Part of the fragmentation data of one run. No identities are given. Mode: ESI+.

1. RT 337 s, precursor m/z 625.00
479.1521:100 265.1072:58 207.0653:50 149.0235:48 538.2951:26 480.1556:19 363.1415:19 229.0473:16 112.1120:14 538.7968:13 403.0994:12 333.2535:11 276.1024:10 501.1341:9 266.1104:9 189.0552:9 485.1782:7 593.3118:7 307.2375:7 581.3132:6 439.1632:6 545.2831:6 121.0283:6 305.0997:6 477.2621:6 157.0496:6 279.0914:6 407.2891:6

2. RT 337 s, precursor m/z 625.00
479.1519:100 265.1072:61 207.0653:50 149.0233:46 480.1558:22 363.1418:17 229.0474:15 276.1020:14 112.1124:13 403.0999:12 538.2954:11 501.1346:10 266.1107:9 189.0547:9 307.2378:8 581.3135:7 485.1772:7 121.0284:6 208.0687:6 439.1612:6 305.0997:6 538.7968:5 247.0970:5 279.0916:5 481.1584:5 492.3318:5 157.0497:5 333.2537:4

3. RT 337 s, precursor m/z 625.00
479.1523:100 265.1074:61 207.0656:46 149.0237:43 480.1559:21 276.1020:17 363.1429:14 229.0476:13 112.1124:10 403.1004:10 501.1352:10 266.1108:9 189.0554:9 307.2383:7 581.3134:7 439.1613:7 485.1777:6 208.0687:5 121.0287:5 305.1004:5 247.0970:5 538.2972:5 481.1569:4 492.3323:4 398.2196:4 279.0917:4 157.0495:4 495.1208:4

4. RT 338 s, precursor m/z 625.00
479.1522:100 265.1074:61 207.0655:44 149.0237:40 276.1024:22 480.1559:22 363.1425:11 229.0479:11 501.1351:10 112.1122:9 266.1107:9 189.0550:9 403.0997:7 581.3143:7 439.1606:6 485.1793:6 247.0971:5 307.2385:5 208.0681:5 398.2194:5 121.0284:5 258.0911:5 481.1573:4 277.1052:4 279.0917:4 495.1223:4 305.0999:4 230.0967:4

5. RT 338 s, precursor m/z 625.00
479.1520:100 265.1072:59 207.0654:41 149.0237:36 276.1024:29 480.1555:21 266.1113:9 501.1351:9 189.0552:9 112.1123:9 229.0473:9 363.1426:9 581.3143:8 485.1780:7 439.1607:6 258.0918:6 403.1001:6 398.2191:6 277.1056:5 247.0972:5 208.0686:5 121.0291:5 230.0963:4 419.2605:4 481.1578:4 133.0874:4 358.1789:4 495.1224:3

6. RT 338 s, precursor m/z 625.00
479.1519:100 265.1073:61 207.0655:42 149.0235:36 276.1021:34 480.1557:22 112.1123:10 501.1346:9 266.1110:9 189.0552:9 581.3142:8 229.0471:8 258.0916:7 485.1788:7 277.1058:7 439.1605:6 403.0997:6 398.2199:6 363.1418:6 230.0973:5 419.2608:5 247.0966:5 208.0683:5 358.1792:4 481.1568:4 203.0857:4 121.0286:4 279.0937:4

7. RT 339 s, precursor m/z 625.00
479.1526:100 265.1074:61 207.0657:41 149.0237:34 276.1023:30 480.1566:21 501.1348:10 112.1124:10 266.1112:9 189.0549:9 581.3148:8 258.0926:6 229.0472:6 439.1612:6 403.0998:6 419.2612:6 277.1053:6 485.1790:5 247.0973:5 208.0689:5 230.0969:5 398.2195:4 279.0932:4 358.1803:4 481.1586:4 121.0289:4 363.1428:4 157.0506:4

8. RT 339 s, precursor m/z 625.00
479.1520:100 265.1073:64 207.0655:40 149.0235:33 480.1556:22 276.1018:18 501.1342:10 112.1122:10 266.1110:9 189.0546:9 560.3047:6 581.3146:6 439.1609:6 208.0683:6 469.1101:5 229.0472:5 403.0993:5 419.2609:5 247.0966:5 481.1568:4 258.0916:4 121.0286:4 495.1219:4 277.1046:4 325.1268:4 279.0932:3 133.0881:3 201.0476:3

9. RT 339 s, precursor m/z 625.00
479.1526:100 265.1075:66 207.0656:40 149.0236:33 480.1565:22 469.1108:11 501.1348:11 266.1107:10 189.0551:9 560.3067:9 112.1122:9 276.1026:9 439.1611:6 237.0758:6 247.0970:5 419.2609:5 208.0678:5 403.1003:5 229.0473:5 581.3171:4 481.1574:4 560.8094:4 193.0503:4 343.1258:4 495.1205:4 475.2499:4 121.0286:4 277.0709:4

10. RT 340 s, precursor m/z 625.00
479.1527:100 265.1077:67 207.0657:40 149.0238:35 480.1562:22 469.1108:20 560.3081:12 501.1348:11 266.1111:11 237.0762:10 189.0553:10 112.1128:8 560.8105:6 439.1611:6 193.0504:6 475.2512:6 247.0968:5 208.0680:5 343.1266:5 229.0475:5 470.1149:5 419.2614:4 481.1567:4 121.0287:4 277.0720:4 495.1212:4 403.0995:4 581.3185:4

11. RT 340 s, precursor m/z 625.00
479.1536:100 265.1080:61 207.0658:36 149.0236:33 469.1120:24 480.1573:21 560.3103:14 237.0762:12 112.1125:9 266.1113:9 189.0555:8 501.1359:8 475.2523:8 560.8118:8 193.0504:7 439.1624:6 247.0971:5 470.1160:5 84.9601:5 229.0477:5 208.0685:4 277.0717:4 325.1273:4 481.1586:4 343.1270:4 420.2333:4 121.0286:4 403.1003:4

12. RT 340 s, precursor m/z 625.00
479.1523:100 265.1076:66 207.0656:41 149.0237:40 469.1107:29 480.1590:23 560.3080:18 237.0763:15 475.2512:12 189.0551:11 266.1110:10 501.1346:10 560.8104:10 193.0501:9 470.1140:6 112.1123:6 439.1622:6 247.0968:6 229.0478:5 208.0688:5 277.0711:5 420.2335:5 121.0286:4 495.1217:4 325.1264:4 343.1259:4 215.0530:4 419.0650:4

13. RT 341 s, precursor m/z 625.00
479.1523:100 265.1076:61 149.0237:39 207.0657:39 469.1104:33 480.1556:22 560.3085:17 237.0762:17 475.2515:14 189.0553:10 193.0499:9 266.1108:9 560.8105:9 501.1349:9 470.1138:7 439.1611:6 247.0968:6 112.1124:6 420.2322:5 208.0685:5 121.0289:5 363.1417:5 229.0477:5 277.0708:4 481.1564:4 325.1263:4 495.1204:4 479.3737:4

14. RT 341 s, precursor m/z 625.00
479.1523:100 265.1076:61 469.1106:44 149.0236:43 207.0654:41 480.1560:21 237.0759:21 475.2511:14 193.0500:13 560.3084:13 189.0552:10 470.1143:10 266.1109:9 501.1346:8 363.1422:7 560.8099:7 420.2340:6 439.1619:6 112.1122:6 247.0971:6 121.0286:5 208.0686:5 229.0477:5 325.1260:5 277.0711:4 481.1568:4 495.1210:4 150.0271:4

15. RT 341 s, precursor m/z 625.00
479.1523:100 469.1103:65 265.1073:61 149.0237:49 207.0654:42 237.0760:33 480.1560:22 193.0499:20 470.1144:14 475.2509:13 189.0551:11 266.1105:9 363.1418:9 560.3081:9 501.1341:8 439.1614:7 112.1124:7 121.0285:6 421.3059:6 420.2326:6 247.0966:5 208.0687:5 325.1266:5 229.0473:5 277.0705:5 238.0796:4 481.1572:4 560.8101:4

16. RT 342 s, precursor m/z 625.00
469.1106:100 479.1526:99 265.1076:59 149.0236:52 237.0761:50 207.0656:42 193.0499:28 470.1143:23 480.1561:22 189.0555:10 363.1429:9 475.2510:9 421.3062:9 266.1109:8 112.1125:8 501.1338:8 439.1616:7 238.0795:7 121.0286:6 247.0970:6 208.0690:5 325.1269:5 277.0709:5 420.2332:4 560.3091:4 229.0477:4 321.0953:4 481.1580:4

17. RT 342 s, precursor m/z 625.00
469.1107:100 479.1524:74 237.0762:55 265.1075:45 149.0237:43 207.0658:32 193.0500:31 470.1140:24 480.1557:15 421.3059:9 189.0556:7 238.0796:7 276.1018:7 112.1127:7 501.1351:7 266.1110:7 439.1609:6 363.1421:5 475.2504:5 121.0287:5 277.0709:4 247.0963:4 471.1164:4 208.0687:4 469.3293:4 150.0276:4 325.1265:3 194.0534:3

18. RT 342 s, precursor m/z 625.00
469.1108:100 479.1523:66 237.0760:55 265.1071:41 149.0235:39 193.0498:30 207.0655:27 470.1139:23 480.1557:14 276.1024:13 421.3059:8 238.0796:7 189.0553:6 501.1346:6 112.1121:6 266.1109:6 439.1605:5 475.2499:4 121.0284:4 471.1167:4 469.3293:4 247.0966:4 277.0697:4 208.0682:3 421.1490:3 194.0534:3

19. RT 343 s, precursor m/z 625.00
469.1106:100 479.1522:75 237.0761:53 265.1074:45 149.0236:41 207.0656:30 193.0499:30 276.1023:24 470.1140:22 480.1559:16 501.1348:7 266.1109:7 112.1122:7 238.0798:7 189.0551:7 439.1607:6 421.3066:6 475.2509:5 247.0968:4 277.0702:4 471.1163:4 277.1064:4 121.0283:4 469.3293:4 421.1506:4 208.0685:4 495.1209:3 194.0531:3

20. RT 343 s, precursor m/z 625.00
479.1521:100 469.1103:89 265.1072:58 149.0235:46 237.0761:45 276.1021:44 207.0654:38 193.0499:24 480.1554:21 470.1143:19 501.1343:9 112.1123:9 277.1052:9 189.0551:9 266.1108:9 439.1605:7 475.2512:7 238.0795:6 420.2326:6 247.0965:6 121.0292:5 208.0689:5 229.0476:4 421.1494:4 481.1573:4 495.1213:4 358.1798:4 421.3055:4

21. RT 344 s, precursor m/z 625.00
479.1529:100 276.1024:60 265.1078:58 469.1111:45 149.0236:43 207.0658:39 237.0765:22 480.1562:21 277.1054:12 193.0502:12 470.1153:9 266.1111:9 189.0554:9 501.1344:8 112.1124:8 475.2514:8 420.2328:8 439.1605:7 358.1804:6 229.0479:6 247.0972:5 208.0688:5 582.3185:5 380.1633:4 121.0293:4 495.1223:4 481.1577:4 617.1856:4

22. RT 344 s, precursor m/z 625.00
479.1526:100 276.1024:75 265.1078:59 149.0238:44 207.0657:39 480.1559:22 469.1111:17 277.1046:15 475.2509:10 266.1112:9 237.0762:9 420.2320:9 189.0556:9 112.1125:8 582.3187:8 501.1348:8 358.1805:7 439.1602:7 229.0484:6 247.0971:6 380.1625:5 193.0502:5 121.0289:5 208.0687:5 481.1576:4 495.1229:4 258.0927:4 582.8198:4

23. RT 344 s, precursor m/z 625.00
479.1526:100 276.1023:77 265.1075:58 149.0237:48 207.0658:41 480.1565:22 277.1056:16 582.3205:12 475.2505:10 189.0554:9 420.2324:9 266.1110:9 501.1350:8 358.1804:7 112.1122:7 439.1610:6 469.1112:6 229.0478:6 582.8225:6 121.0286:6 166.0507:5 247.0966:5 380.1628:5 208.0689:5 495.3429:5 481.1584:4 336.1733:4 363.1426:4

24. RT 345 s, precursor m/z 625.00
479.1530:100 276.1025:62 265.1077:60 149.0237:57 207.0658:44 480.1566:20 582.3221:19 277.1053:12 475.2511:11 166.0508:10 582.8228:9 266.1110:9 189.0556:9 112.1125:8 501.1353:8 495.3429:7 121.0290:7 420.2319:7 229.0481:7 394.0901:6 363.1433:6 439.1609:6 405.1169:5 358.1800:5 208.0687:5 247.0968:5 133.0865:4 150.0275:4

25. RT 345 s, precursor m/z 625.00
479.1528:100 149.0238:72 265.1076:60 207.0660:48 276.1028:43 582.3220:29 480.1570:21 166.0504:16 582.8238:16 475.2514:11 189.0555:10 112.1127:9 266.1107:9 277.1044:9 121.0288:8 405.1163:8 394.0901:8 495.3427:8 229.0476:8 363.1422:7 501.1349:7 583.3248:6 439.1616:6 208.0688:6 150.0269:6 420.2329:5 148.0397:5 336.0884:5

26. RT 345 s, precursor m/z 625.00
479.1524:100 149.0239:89 265.1074:61 207.0659:53 582.3223:34 166.0505:27 276.1022:26 480.1561:20 582.8232:18 405.1157:12 121.0289:12 363.1426:11 112.1126:10 189.0556:10 394.0895:10 229.0475:9 475.2503:9 266.1110:9 495.3426:8 150.0273:7 501.1346:7 208.0690:6 279.2074:6 583.3237:6 248.1278:6 439.1611:6 148.0400:6 336.0871:5

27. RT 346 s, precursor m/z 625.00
149.0238:100 479.1531:93 265.1075:59 207.0660:54 166.0505:41 582.3223:30 480.1572:20 582.8239:16 279.2067:15 363.1437:15 405.1167:14 121.0286:14 112.1125:13 276.1023:13 229.0479:11 248.1283:10 189.0558:10 394.0898:9 266.1111:9 150.0276:8 442.2459:8 475.2503:8 162.0920:7 208.0690:6 279.0936:6 327.1245:6 431.2235:6 583.3253:6

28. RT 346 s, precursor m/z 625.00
149.0237:100 479.1532:87 207.0659:58 265.1077:55 166.0505:48 279.2070:26 582.3211:18 480.1567:17 363.1438:16 112.1122:16 442.2462:15 121.0290:14 162.0922:14 229.0479:14 405.1162:14 261.1975:11 189.0556:10 248.1281:10 582.8240:9 315.1790:9 327.1250:8 266.1115:8 138.0921:8 108.0450:8 475.2495:8 150.0273:8 279.0941:7 345.1779:7

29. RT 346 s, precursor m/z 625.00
149.0238:100 479.1529:94 207.0657:63 265.1078:61 166.0503:43 279.2072:41 442.2461:26 162.0920:21 480.1568:21 112.1125:20 363.1433:18 229.0480:17 261.1969:16 121.0292:15 315.1793:14 405.1158:12 582.3223:12 108.0452:11 442.7467:10 189.0556:10 248.1289:10 201.0473:9 266.1109:9 279.0936:9 138.0914:8 475.2486:8 327.1228:8 485.1790:8

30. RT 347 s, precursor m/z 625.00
479.1527:100 149.0237:93 265.1074:68 207.0657:67 279.2072:45 166.0505:31 442.2448:27 112.1124:24 162.0918:22 229.0477:21 480.1558:19 261.1963:18 363.1423:17 315.1783:16 513.1367:13 475.2491:13 121.0290:12 442.7467:11 108.0448:11 405.1170:11 279.0941:11 201.0474:10 266.1111:10 189.0557:10 463.2876:9 485.1775:9 327.1213:9 280.2101:8

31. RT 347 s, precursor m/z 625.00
479.1528:100 149.0237:88 207.0659:76 265.1077:74 513.1372:44 279.2072:41 112.1123:29 442.2458:25 315.1792:24 229.0477:24 480.1565:20 162.0919:20 475.2498:19 166.0510:18 365.1216:17 363.1433:16 261.1960:16 201.0487:14 193.0501:13 485.1792:13 279.0940:13 519.2775:12 373.2188:12 277.0703:12 121.0294:12 463.2870:11 442.7480:11 514.1421:11

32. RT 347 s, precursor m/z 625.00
513.1372:100 149.0237:91 207.0656:77 479.1530:77 265.1074:63 365.1214:38 279.2065:29 112.1124:29 315.1783:29 514.1404:24 229.0475:24 519.2768:23 475.2509:22 363.1436:20 442.2455:19 277.0694:19 373.2184:15 480.1565:15 463.2867:14 201.0477:14 279.0940:14 193.0500:14 162.0918:14 303.2067:13 362.1402:13 261.1974:12 121.0293:11 485.1795:11

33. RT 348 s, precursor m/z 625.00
513.1371:100 149.0236:57 207.0658:45 365.1214:38 265.1075:32 479.1532:31 519.2771:26 514.1407:24 303.2065:20 112.1125:18 315.1783:16 363.1438:15 277.0687:15 475.2502:14 221.1287:13 229.0479:12 279.2069:10 373.2196:9 362.1393:9 463.2882:9 201.0479:9 279.0935:9 193.0501:8 442.2451:8 84.9599:7 480.1567:7 189.0560:7 604.3279:6

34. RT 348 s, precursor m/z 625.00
513.1370:100 149.0238:47 365.1212:37 207.0657:33 303.2068:27 514.1407:24 519.2772:24 265.1071:22 363.1431:18 221.1290:18 479.1535:17 277.0689:15 112.1123:14 315.1783:11 604.3304:11 475.2499:10 362.1389:10 121.0316:8 229.0474:8 279.0940:7 463.2870:7 366.1255:7 603.8242:6 189.0562:6 84.9603:6 193.0508:6 442.2455:6 304.2110:6

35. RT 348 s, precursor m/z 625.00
513.1371:100 149.0237:50 303.2070:38 365.1215:37 207.0661:30 514.1403:24 221.1291:23 363.1425:23 265.1079:21 519.2774:19 479.1531:18 277.0688:15 604.3325:14 112.1126:11 362.1387:10 121.0333:9 442.2455:8 304.2107:8 315.1789:7 475.2501:7 463.2887:7 604.8354:7 189.0556:7 366.1250:6 139.0510:6 444.2171:6 193.0507:6 201.0478:6

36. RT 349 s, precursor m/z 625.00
513.1369:100 149.0238:52 303.2073:44 365.1213:35 207.0659:29 221.1288:28 363.1425:27 514.1405:23 479.1529:22 265.1075:21 604.3337:18 277.0693:16 519.2766:12 121.0332:11 362.1386:10 442.2454:10 604.8357:10 112.1122:9 304.2104:9 139.0506:8 276.1023:7 189.0550:7 193.0506:6 463.2878:6 366.1256:6 444.2173:5 475.2506:5 315.1779:5

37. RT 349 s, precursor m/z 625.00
513.1369:100 149.0237:48 303.2071:39 365.1216:32 207.0657:28 479.1532:27 363.1422:25 514.1404:24 221.1291:24 265.1078:22 604.3348:21 277.0696:14 442.2455:12 604.8367:12 121.0329:10 276.1028:10 189.0556:8 112.1126:8 362.1393:8 304.2109:7 139.0505:7 519.2770:6 366.1250:6 480.1566:6 193.0504:6 442.7471:5 418.2969:5 605.3373:4

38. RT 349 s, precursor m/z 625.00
513.1370:100 149.0238:40 365.1211:35 479.1526:30 303.2072:29 514.1406:25 207.0660:24 265.1078:22 363.1422:19 604.3344:18 221.1292:17 276.1025:12 442.2458:11 604.8362:10 277.0700:10 121.0333:8 189.0554:7 480.1567:6 112.1124:6 366.1247:6 193.0505:6 304.2113:5 515.1437:5 442.7479:5 139.0507:5 362.1400:4 133.0870:4 463.2890:4

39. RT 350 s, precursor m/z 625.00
513.1370:100 365.1212:38 479.1525:33 149.0237:31 514.1405:24 265.1075:22 207.0659:21 303.2070:16 363.1422:12 276.1028:12 604.3345:12 221.1292:10 442.2456:9 480.1562:7 604.8355:6 366.1247:6 189.0558:6 277.0697:6 193.0509:6 112.1124:5 121.0316:5 515.1436:5 442.7472:4 237.0765:4 513.3657:3 463.2891:3 266.1108:3 133.0874:3

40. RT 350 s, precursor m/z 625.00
513.1365:100 365.1209:40 479.1522:40 149.0235:30 265.1074:27 514.1400:25 207.0659:22 276.1024:11 303.2069:9 363.1422:9 480.1559:8 442.2455:7 189.0556:7 366.1246:7 193.0505:6 604.3337:6 221.1289:6 277.0703:5 112.1125:5 237.0763:5 515.1422:5 244.2063:4 266.1108:4 121.0306:4 281.1095:4 604.8362:3 519.2776:3 463.2893:3

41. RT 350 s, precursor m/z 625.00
513.1367:100 479.1523:52 365.1208:35 265.1075:34 149.0235:33 207.0658:27 514.1404:24 480.1561:11 363.1418:11 276.1022:9 189.0556:8 193.0503:7 237.0762:6 366.1243:6 281.1101:6 303.2070:6 112.1125:6 244.2067:5 266.1109:5 519.2765:5 277.0710:5 515.1428:5 469.1101:5 501.1344:5 442.2457:5 121.0293:4 247.0966:4 221.1282:4

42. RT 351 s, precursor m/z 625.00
513.1364:100 479.1521:79 265.1072:52 149.0235:50 207.0657:41 365.1208:29 514.1400:24 363.1414:23 480.1555:16 189.0562:13 281.1113:9 237.0758:9 193.0503:9 266.1107:8 519.2759:7 112.1122:7 121.0292:7 469.1106:7 501.1339:6 276.1022:6 277.0712:6 464.2594:6 247.0972:5 229.0475:5 366.1241:5 244.2062:5 208.0692:5 515.1433:5

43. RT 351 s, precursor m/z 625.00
479.1521:100 513.1367:76 149.0236:69 265.1073:65 207.0658:55 363.1411:44 480.1554:21 365.1213:18 514.1400:17 189.0563:17 281.1126:12 266.1111:10 121.0288:10 519.2772:10 464.2586:9 112.1121:9 237.0758:8 193.0503:8 364.1452:8 501.1340:8 469.1095:7 205.1008:7 208.0693:7 150.0282:6 229.0472:6 247.0963:6 203.0855:6 277.0711:6

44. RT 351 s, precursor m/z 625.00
479.1522:100 149.0236:79 265.1074:67 363.1410:64 207.0658:59 513.1367:41 480.1558:21 189.0569:18 121.0289:13 364.1450:11 281.1145:11 464.2577:11 519.2771:10 266.1109:10 514.1401:9 112.1124:8 365.1228:8 205.1005:8 501.1339:8 203.0850:7 150.0288:7 208.0690:7 152.0628:7 229.0475:6 202.0783:6 247.0970:6 237.0759:6 193.0505:5

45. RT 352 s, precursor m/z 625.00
479.1518:100 149.0236:97 363.1408:89 265.1074:70 207.0655:63 480.1554:22 189.0570:19 513.1364:18 121.0286:16 364.1442:16 519.2767:14 266.1106:10 205.1006:9 112.1123:9 464.2575:9 281.1145:9 203.0856:8 150.0281:8 202.0775:8 501.1343:8 152.0624:8 208.0685:7 229.0477:7 215.0867:6 293.1805:6 209.0623:6 475.2489:6 204.0927:6

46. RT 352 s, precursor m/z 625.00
363.1414:100 149.0237:100 479.1526:95 265.1074:67 207.0656:60 480.1564:22 121.0287:18 364.1451:18 189.0573:17 519.2769:16 266.1109:10 112.1124:10 205.1011:9 150.0277:9 152.0625:8 501.1349:8 203.0848:8 202.0784:7 208.0686:7 229.0479:7 215.0867:6 209.0619:6 464.2583:6 433.3066:6 513.1359:6 293.1826:6 204.0926:5 247.0972:5

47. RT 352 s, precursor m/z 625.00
149.0237:100 363.1410:100 479.1522:95 265.1074:63 207.0656:55 480.1557:20 121.0288:19 364.1448:18 519.2772:17 189.0566:16 266.1109:10 150.0279:9 112.1124:8 501.1349:8 152.0622:7 366.2247:7 229.0475:7 205.1006:7 208.0694:6 203.0852:6 209.0610:6 247.0969:5 433.3061:5 202.0781:5 323.1494:5 215.0870:5 204.9805:5 277.0715:4

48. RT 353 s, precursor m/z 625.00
363.1415:100 149.0236:99 479.1525:92 265.1075:60 207.0656:53 480.1565:20 121.0288:19 364.1456:19 519.2773:18 189.0564:15 266.1106:9 150.0273:8 112.1127:7 501.1349:7 366.2253:6 229.0477:6 208.0696:6 152.0621:5 323.1497:5 247.0972:5 204.9810:5 205.1012:5 477.2639:4 461.1422:4 209.0620:4 277.0706:4 375.1069:4 475.2482:4

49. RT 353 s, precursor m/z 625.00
149.0236:100 363.1418:99 479.1525:82 207.0657:53 265.1073:52 121.0288:18 364.1458:18 480.1561:17 519.2771:16 189.0555:14 150.0275:9 266.1109:8 112.1125:7 501.1348:7 208.0691:6 229.0474:6 323.1500:6 366.2249:6 247.0971:5 204.9814:5 277.0715:4 477.2629:4 461.1431:4 152.0628:4 375.1059:4 464.2597:4 475.2494:4 397.1263:4

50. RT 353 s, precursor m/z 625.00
149.0237:100 363.1415:100 479.1523:74 207.0655:54 265.1074:48 364.1456:18 121.0287:18 189.0556:16 480.1565:15 519.2766:13 150.0272:8 397.1268:8 112.1122:7 266.1104:7 464.2584:7 229.0472:7 501.1347:6 208.0686:6 323.1498:6 247.0966:5 277.0712:5 475.2508:4 133.0865:4 261.2324:4 204.9811:4 461.1433:4 366.2263:4 305.1004:4

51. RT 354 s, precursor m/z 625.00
363.1419:100 149.0236:96 479.1526:80 207.0656:60 265.1075:53 364.1459:17 480.1560:17 121.0286:17 397.1261:17 189.0554:17 464.2584:13 519.2761:13 112.1124:9 266.1106:8 150.0273:8 229.0473:8 208.0687:7 501.1355:7 261.2325:6 247.0974:6 323.1498:6 277.0693:6 390.1336:5 464.7599:5 461.1435:5 475.2494:5 563.3029:5 279.0942:5

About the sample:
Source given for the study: cover crops
Sample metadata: method: UPLC T3 column, positive mode, Q-TOF DIA; material: root exudate; setting: hydroponic
Study: CoverCrop RootExudates LCMS/MS DIA
